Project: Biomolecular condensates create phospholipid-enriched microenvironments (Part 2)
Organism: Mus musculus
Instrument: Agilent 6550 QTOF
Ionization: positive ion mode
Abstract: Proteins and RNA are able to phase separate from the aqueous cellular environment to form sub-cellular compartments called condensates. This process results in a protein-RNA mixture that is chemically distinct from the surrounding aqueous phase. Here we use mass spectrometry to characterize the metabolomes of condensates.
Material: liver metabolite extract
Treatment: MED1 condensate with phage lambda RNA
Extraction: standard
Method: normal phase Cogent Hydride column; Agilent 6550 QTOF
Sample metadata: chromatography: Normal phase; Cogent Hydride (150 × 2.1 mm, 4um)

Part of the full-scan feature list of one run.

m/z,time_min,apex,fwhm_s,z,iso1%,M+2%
181.1,0.31,3.1e3,9,-,-,-
395.4,0.31,2.0e3,18,-,-,-
440.4,0.31,1.7e3,22,-,-,-
495.5,0.31,1.1e3,8,-,-,-
407.4,0.31,1.1e3,17,-,-,-
331.3,0.31,8.3e2,18,-,-,-
415.4,0.31,8.0e2,15,-,-,-
540.5,0.31,7.5e2,9,-,-,-
320.2,0.31,7.0e2,11,-,-,-
269.2,0.33,6.8e3,14,1,27,-
297.3,0.33,4.9e3,9,-,-,-
95.1,0.33,4.2e3,15,-,-,-
155.1,0.33,3.6e3,18,-,-,-
197.2,0.33,3.0e3,14,-,-,-
288.3,0.33,8.8e2,10,-,-,-
486.4,0.33,8.4e2,6,-,-,-
694.1,0.33,7.8e2,12,-,-,-
199.2,0.34,7.7e3,15,-,-,-
342.3,0.34,5.8e3,10,-,-,-
344.3,0.34,3.6e3,6,-,-,-
157.1,0.34,3.4e3,14,-,-,-
284.3,0.34,2.3e3,4,-,-,-
237.2,0.34,1.9e3,9,-,-,-
465.4,0.34,1.5e3,12,-,-,-
368.4,0.34,1.3e3,11,-,-,-
194.2,0.34,1.3e3,9,-,-,-
221.2,0.34,1.0e3,19,-,-,-
526.5,0.34,9.9e2,21,-,-,-
198.2,0.34,9.9e2,16,-,-,-
238.1,0.34,9.0e2,15,-,-,-
435.4,0.34,8.9e2,27,-,-,-
471.4,0.34,8.9e2,10,-,-,-
472.4,0.34,8.4e2,8,-,-,-
294.2,0.34,8.2e2,11,-,-,-
359.3,0.34,6.2e2,10,-,-,-
379.4,0.36,1.0e3,15,-,-,-
154.1,0.36,8.8e2,11,-,-,-
141.1,0.38,3.1e3,4,-,-,-
223.2,0.38,2.4e3,14,-,-,-
211.2,0.38,2.2e3,6,-,-,-
172.1,0.38,1.2e3,10,-,-,-
393.4,0.38,1.1e3,11,-,-,-
373.3,0.38,1.1e3,9,-,-,-
507.5,0.38,9.4e2,12,-,-,-
150.1,0.38,8.0e2,12,-,-,-
158.2,0.39,5.5e3,8,-,-,-
371.3,0.39,4.6e3,19,-,-,-
358.3,0.39,2.6e3,8,-,-,-
337.3,0.39,1.6e3,6,-,-,-
165.1,0.39,1.1e3,9,-,-,-
430.4,0.39,9.5e2,8,-,-,-
212.1,0.39,9.5e2,6,-,-,-
240.2,0.39,9.4e2,7,-,-,-
479.5,0.39,8.9e2,19,-,-,-
594.6,0.39,8.1e2,15,-,-,-
292.2,0.39,7.4e2,11,-,-,-
438.4,0.39,6.5e2,4,-,-,-
334.2,0.39,6.5e2,9,-,-,-
361.3,0.39,6.4e2,11,-,-,-
111.1,0.42,3.3e3,5,-,-,-
484.4,0.42,8.9e2,15,-,-,-
188.2,0.42,6.7e2,5,-,-,-
390.3,0.42,6.3e2,11,-,-,-
396.4,0.44,1.1e3,12,-,-,-
270.2,0.44,1.0e3,5,-,-,-
290.2,0.44,9.1e2,14,-,-,-
345.3,0.44,8.3e2,15,-,-,-
343.3,0.44,7.2e2,5,-,-,-
204.2,0.44,6.5e2,7,-,-,-
255.2,0.46,5.1e3,7,-,-,-
325.3,0.46,2.5e3,4,-,-,-
285.2,0.46,1.9e3,6,-,-,-
267.2,0.46,1.8e3,4,-,-,-
423.4,0.46,1.4e3,18,-,-,-
523.5,0.46,7.9e2,13,-,-,-
405.3,0.46,7.7e2,7,-,-,-
582.5,0.46,6.3e2,8,-,-,-
413.4,0.47,1.2e3,11,-,-,-
566.6,0.47,1.1e3,15,-,-,-
441.4,0.47,9.7e2,10,-,-,-
551.5,0.47,8.6e2,8,-,-,-
240.2,0.47,7.2e2,6,-,-,-
568.5,0.47,7.0e2,8,-,-,-
402.4,0.49,9.3e2,11,-,-,-
277.2,0.49,9.1e2,8,-,-,-
454.5,0.51,1.3e3,13,-,-,-
357.3,0.51,1.1e3,9,-,-,-
428.4,0.51,8.6e2,7,-,-,-
305.2,0.51,8.6e2,10,-,-,-
185.2,0.52,5.5e3,9,-,-,-
510.5,0.52,9.3e2,7,-,-,-
465.4,0.52,8.7e2,12,-,-,-
391.2,0.57,4.4e4,5,-,-,-
1007.1,0.59,3.8e4,5,-,-,-
363.3,0.59,3.6e4,4,-,-,-
118.1,0.59,3.1e4,17,-,-,-
127.1,0.59,3.1e4,7,-,-,-
675.1,0.59,2.9e4,5,1,46,-
136.1,0.59,2.7e4,19,-,-,-
400.3,0.59,2.7e4,4,-,-,-
342.3,0.59,2.4e4,44,-,-,-
239.1,0.59,2.1e4,44,-,-,-
181.1,0.59,2.0e4,6,-,-,-
444.4,0.59,1.8e4,11,-,-,-
332.1,0.59,1.7e4,18,-,-,-
413.3,0.59,1.4e4,7,-,-,-
281.2,0.59,1.4e4,32,-,-,-
224.1,0.59,1.4e4,43,-,-,-
469.4,0.59,1.0e4,20,-,-,-
229.1,0.61,4.2e4,16,1,25,26
437.1,0.61,4.0e4,13,-,-,-
966.2,0.61,3.9e4,4,-,-,-
339.3,0.61,3.6e4,4,-,-,-
633.1,0.61,3.6e4,5,1,53,-
367.3,0.61,3.6e4,43,1,33,-
355.0,0.61,3.4e4,12,-,-,-
353.3,0.61,3.3e4,3,-,-,-
344.0,0.61,3.3e4,9,-,-,-
386.3,0.61,3.0e4,18,1,27,-
316.2,0.61,2.7e4,5,-,-,-
177.1,0.61,2.5e4,18,-,-,-
249.1,0.61,2.4e4,19,-,-,-
414.4,0.61,2.4e4,9,-,-,-
272.2,0.61,2.3e4,28,-,-,-
377.1,0.61,2.2e4,9,-,-,-
191.1,0.61,2.2e4,14,-,-,-
147.1,0.61,2.1e4,7,-,-,-
430.3,0.61,2.1e4,19,-,-,-
428.4,0.61,2.1e4,11,-,-,-
302.0,0.61,2.1e4,28,-,-,-
159.1,0.61,2.1e4,33,-,-,-
217.1,0.61,2.0e4,37,-,-,-
384.0,0.61,1.9e4,16,-,-,-
671.1,0.61,1.7e4,8,-,-,-
426.4,0.61,1.7e4,17,-,-,-
442.4,0.61,1.6e4,21,-,-,-
412.4,0.61,1.6e4,43,-,-,-
623.2,0.61,1.4e4,14,-,-,-
217.1,0.61,1.4e4,11,-,-,-
700.0,0.61,1.4e4,6,-,-,-
983.1,0.61,1.2e4,15,-,-,-
205.1,0.61,1.2e4,6,-,-,-
259.1,0.61,1.1e4,15,-,-,-
288.0,0.61,1.0e4,15,-,-,-
349.1,0.61,9.8e3,8,-,-,-
426.4,0.61,9.6e3,10,-,-,-
321.1,0.61,9.3e3,6,-,-,-
551.1,0.61,9.3e3,14,-,-,-
221.1,0.61,8.2e3,12,-,-,-
195.1,0.62,3.4e4,5,-,-,-
132.1,0.62,3.1e4,31,-,-,-
388.3,0.62,2.8e4,5,-,-,-
137.1,0.62,2.0e4,6,-,-,-
155.1,0.62,1.4e4,5,-,-,-
283.2,0.62,1.3e4,41,-,-,-
427.4,0.62,1.3e4,10,-,-,-
580.1,0.62,1.2e4,15,-,-,-
214.2,0.62,1.2e4,11,-,-,-
379.3,0.62,1.1e4,4,-,-,-
245.2,0.64,1.5e4,10,-,-,-
647.1,0.64,1.5e4,16,-,-,-
399.3,0.64,1.4e4,15,-,-,-
100.1,0.64,1.4e4,43,-,-,-
207.1,0.64,1.3e4,19,-,-,-
153.1,0.64,1.2e4,15,-,-,-
138.1,0.64,1.1e4,35,-,-,-
467.4,0.64,1.1e4,9,-,-,-
167.1,0.64,1.1e4,15,-,-,-
114.1,0.64,9.0e3,15,-,-,-
173.1,0.64,8.7e3,22,-,-,-
313.1,0.64,7.2e3,7,-,-,-
273.2,0.66,3.1e4,6,-,-,-
125.1,0.66,2.7e4,18,-,-,-
339.3,0.66,2.5e4,6,-,-,-
329.1,0.66,2.2e4,14,-,-,-
399.3,0.66,2.2e4,24,-,-,-
242.2,0.66,2.1e4,37,-,-,-
200.1,0.66,2.1e4,43,-,-,-
279.2,0.66,2.0e4,42,-,-,-
295.2,0.66,1.9e4,16,-,-,-
174.1,0.66,1.9e4,22,-,-,-
295.2,0.66,1.2e4,8,-,-,-
168.1,0.66,1.2e4,33,-,-,-
102.1,0.66,1.1e4,16,-,-,-
440.4,0.66,1.1e4,9,-,-,-
348.2,0.66,1.1e4,19,-,-,-
254.2,0.66,9.3e3,12,-,-,-
412.3,0.66,9.3e3,19,-,-,-
580.1,0.66,9.1e3,15,-,-,-
352.2,0.66,8.5e3,7,-,-,-
281.1,0.66,8.1e3,8,-,-,-
384.4,0.66,7.4e3,9,-,-,-
339.3,0.67,4.0e4,42,-,-,-
181.1,0.67,3.7e4,10,-,-,-
332.2,0.67,3.3e4,8,-,-,-
286.2,0.67,3.3e4,17,-,-,-
202.1,0.67,2.2e4,18,-,-,-
155.1,0.67,1.6e4,6,-,-,-
269.2,0.67,1.6e4,26,-,-,-
400.1,0.67,1.2e4,14,-,-,-
